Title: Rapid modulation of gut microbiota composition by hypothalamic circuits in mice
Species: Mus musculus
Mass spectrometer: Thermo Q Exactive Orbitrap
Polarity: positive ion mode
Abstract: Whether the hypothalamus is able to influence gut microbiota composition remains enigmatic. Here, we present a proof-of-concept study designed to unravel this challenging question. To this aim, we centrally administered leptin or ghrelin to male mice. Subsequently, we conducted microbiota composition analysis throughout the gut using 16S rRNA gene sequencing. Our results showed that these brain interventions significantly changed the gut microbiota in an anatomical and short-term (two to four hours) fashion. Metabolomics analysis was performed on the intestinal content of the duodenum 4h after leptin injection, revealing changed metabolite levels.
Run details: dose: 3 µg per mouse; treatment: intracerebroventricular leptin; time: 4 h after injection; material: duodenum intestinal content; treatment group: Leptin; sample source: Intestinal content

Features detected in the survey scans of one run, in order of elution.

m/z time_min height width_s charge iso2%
60.0559 10.23 8.1e5 13 - -
143.0815 10.23 2.6e5 13 - -
129.0658 10.23 2.2e5 35 - -
347.1919 10.23 2.2e5 22 - -
454.2654 10.23 1.9e5 41 - -
402.2340 10.23 1.9e5 19 - -
302.1707 10.23 1.8e5 35 - -
417.2335 10.23 1.7e5 19 - -
555.3126 10.23 1.6e5 51 - -
212.0950 10.23 1.5e5 19 - -
444.2443 10.23 1.4e5 25 - -
84.0662 10.23 1.2e5 32 - -
76.0757 10.28 1.3e6 13 - -
115.0866 10.28 1.0e6 9 - -
79.9897 10.28 9.5e5 16 - -
108.0682 10.28 6.5e5 289 - -
246.1445 10.28 5.0e5 13 - -
101.0790 10.28 1.0e5 16 - -
98.0601 10.28 9.8e4 16 - -
133.0317 10.33 1.2e6 51 - -
196.0968 10.33 8.6e5 13 - -
138.1157 10.33 7.3e5 22 - -
334.1392 10.33 6.8e5 13 - -
116.0672 10.33 5.9e5 19 - -
133.0988 10.33 5.4e5 38 - -
247.1285 10.33 3.9e5 19 - -
142.0861 10.33 3.5e5 57 - -
92.1102 10.33 3.5e5 44 - -
162.0761 10.33 3.3e5 19 - -
172.1330 10.33 3.0e5 35 - -
138.0486 10.33 2.7e5 73 - -
104.0426 10.33 2.5e5 10 - -
376.3205 10.33 2.3e5 151 - -
200.1644 10.33 2.3e5 45 - -
186.1486 10.33 2.0e5 41 - -
158.0679 10.33 2.0e5 16 - -
166.0794 10.33 1.9e5 16 - -
104.0529 10.33 1.9e5 32 - -
172.0966 10.33 1.3e5 16 - -
136.0425 10.33 8.8e4 13 - -
344.2273 10.33 8.4e4 13 - -
454.3026 10.33 5.9e4 13 - -
137.0458 10.39 1.3e6 195 - -
128.0705 10.39 1.2e6 16 - -
152.0542 10.39 8.4e5 32 - -
94.0525 10.39 6.0e5 132 - -
116.1070 10.39 4.3e5 32 - -
515.2815 10.39 3.9e5 22 - -
66.0340 10.39 3.2e5 253 - -
129.1047 10.39 2.7e5 25 - -
318.1655 10.39 2.6e5 44 - -
88.1120 10.39 2.5e5 41 - -
127.0864 10.39 2.0e5 25 - -
234.1488 10.39 1.9e5 35 - -
373.2077 10.39 1.8e5 25 - -
81.0424 10.39 1.6e5 13 - -
156.1018 10.39 1.3e5 13 - -
83.0652 10.39 9.9e4 13 - -
480.2805 10.39 9.1e4 16 - -
389.2026 10.39 8.9e4 16 - -
74.0964 10.44 1.5e6 16 - -
105.0423 10.44 1.5e6 25 1 -
267.1337 10.44 1.2e6 13 - -
130.1591 10.44 9.0e5 164 - -
134.0812 10.44 7.6e5 22 - -
67.0418 10.44 6.7e5 51 - -
132.0968 10.44 6.5e5 32 - -
320.1811 10.44 3.1e5 19 - -
120.0556 10.44 3.0e5 363 - -
132.1422 10.44 2.4e5 28 - -
331.1971 10.44 1.6e5 28 - -
354.3362 10.44 1.4e5 125 - -
106.0523 10.44 1.4e5 28 - -
108.0575 10.44 1.4e5 86 - -
343.1975 10.44 1.2e5 16 - -
126.0662 10.44 7.9e4 32 - -
138.0549 10.49 1.4e6 13 - -
357.2490 10.49 5.2e5 13 - -
162.1364 10.49 4.4e5 16 - -
194.1175 10.49 2.1e5 35 - -
142.1227 10.49 1.7e5 32 - -
440.3366 10.49 1.3e5 35 - -
96.0573 10.49 7.8e4 38 - -
84.0808 10.54 8.4e5 22 - -
102.0913 10.54 5.7e5 38 - -
323.2173 10.54 5.5e5 13 - -
60.0810 10.54 4.7e5 19 - -
144.0654 10.54 4.6e5 25 - -
128.1264 10.54 3.9e5 16 - -
60.0804 10.54 3.4e5 19 - -
85.0278 10.54 2.6e5 13 - -
82.0418 10.54 2.2e5 70 - -
118.0762 10.54 2.0e5 19 - -
100.1116 10.54 1.6e5 22 - -
73.0881 10.54 1.4e5 13 - -
92.0023 10.54 1.2e5 51 - -
162.1237 10.60 1.7e6 19 - -
162.0593 10.60 1.2e6 22 1 -
184.0941 10.60 8.6e5 16 - -
83.0578 10.60 5.7e5 44 - -
